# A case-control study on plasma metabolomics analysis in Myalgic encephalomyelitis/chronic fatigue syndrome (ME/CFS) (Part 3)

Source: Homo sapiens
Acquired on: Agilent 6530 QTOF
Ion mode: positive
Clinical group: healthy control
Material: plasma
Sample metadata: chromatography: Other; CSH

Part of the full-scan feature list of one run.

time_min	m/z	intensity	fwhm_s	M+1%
5.53	818.633	1.3e4	5	77
5.54	1520.160	2.4e5	4	96
5.54	840.526	1.5e4	5	55
5.55	1584.134	1.4e4	4	87
5.55	1542.147	1.3e4	5	117
5.56	782.569	1.1e5	6	-
5.56	798.599	3.6e4	11	49
5.57	760.583	3.1e6	6	50
5.57	783.596	5.6e4	6	-
5.57	1634.147	1.9e4	5	99
5.57	780.606	1.2e4	2	-
5.58	1570.176	2.7e5	4	103
5.58	1592.156	2.1e4	4	110
5.59	792.558	1.5e4	4	54
5.60	810.599	3.5e6	6	55
5.60	1642.172	1.5e4	5	109
5.61	1620.191	2.6e5	4	100
5.61	832.582	1.3e5	6	51
5.61	1684.162	1.8e4	4	96
5.62	1646.203	3.2e4	4	92
5.62	890.540	1.5e4	5	59
5.63	836.615	2.0e5	5	55
5.64	809.649	4.4e4	4	-
5.66	1596.188	1.5e5	4	98
5.66	733.619	3.4e4	6	-
5.66	1546.174	2.9e4	6	101
5.67	610.183	5.5e4	5	60
5.69	748.585	1.6e4	6	48
5.70	786.598	5.2e6	6	53
5.70	1572.190	5.2e5	5	99
5.70	1636.159	3.7e4	5	99
5.71	808.582	2.0e5	6	51
5.71	1594.171	4.2e4	5	99
5.71	809.082	1.5e4	5	-
5.71	522.597	1.2e4	6	45
5.74	866.540	2.1e4	7	54
5.74	746.620	1.2e4	8	-
5.75	768.555	4.3e4	5	49
5.77	718.573	2.6e4	6	45
5.77	745.617	2.6e4	6	-
5.77	844.652	1.9e4	8	61
5.78	820.619	1.5e4	9	57
5.84	624.639	2.1e4	6	44
5.85	744.579	4.1e4	6	-
5.85	797.634	2.2e4	8	-
5.85	745.593	2.2e4	2	-
5.85	771.633	1.5e4	7	50
5.87	836.615	5.0e4	5	51
5.87	870.668	1.6e4	5	65
5.87	776.576	1.5e4	6	-
5.88	812.616	9.3e5	5	52
5.88	794.604	5.7e4	6	55
5.88	774.600	4.4e4	7	51
5.88	834.598	3.1e4	5	50
5.88	1624.221	2.8e4	3	101
5.88	720.590	2.7e4	5	48
5.92	722.524	3.4e4	5	51
5.92	746.604	3.2e4	8	47
5.92	668.618	2.9e4	6	40
5.92	634.540	2.4e4	6	45
5.92	780.585	2.3e4	5	49
5.93	736.542	6.0e4	5	61
5.94	663.454	5.3e5	5	49
5.94	707.491	9.7e4	5	60
5.94	1342.923	5.8e4	4	95
5.94	680.479	4.6e4	5	51
5.94	685.435	2.2e4	5	-
5.94	1325.897	1.6e4	4	101
5.94	750.557	1.7e6	5	52
5.94	764.574	7.4e5	5	52
5.94	778.589	9.2e4	5	50
5.94	848.505	1.3e4	6	60
5.94	792.598	1.2e4	5	44
5.95	1214.977	1.7e4	3	82
5.98	574.516	2.1e4	5	38
5.99	552.534	2.1e5	5	40
5.99	534.523	8.1e4	5	40
5.99	639.638	5.8e4	5	42
5.99	596.571	4.4e4	5	40
5.99	653.654	2.8e4	5	48
6.02	796.620	5.9e4	7	52
6.02	770.604	1.3e4	8	55
6.03	822.636	1.4e4	8	58
6.06	800.615	1.3e4	7	62
6.08	838.631	6.0e4	6	61
6.09	772.619	2.0e4	8	-
6.11	759.636	2.9e5	6	47
6.15	762.602	7.8e4	6	49
6.18	833.649	1.6e4	6	53
6.18	811.667	3.3e5	6	56
6.18	728.558	1.3e4	6	-
6.18	122.055	1.3e4	12	-
6.21	568.565	2.0e4	6	-
6.22	788.616	6.7e5	5	46
6.22	785.652	3.0e5	7	55
6.22	684.202	6.2e4	5	-
6.22	810.600	2.2e4	7	-
6.22	1576.221	2.1e4	4	92
6.22	846.667	1.8e4	5	56
6.22	807.633	1.3e4	6	-
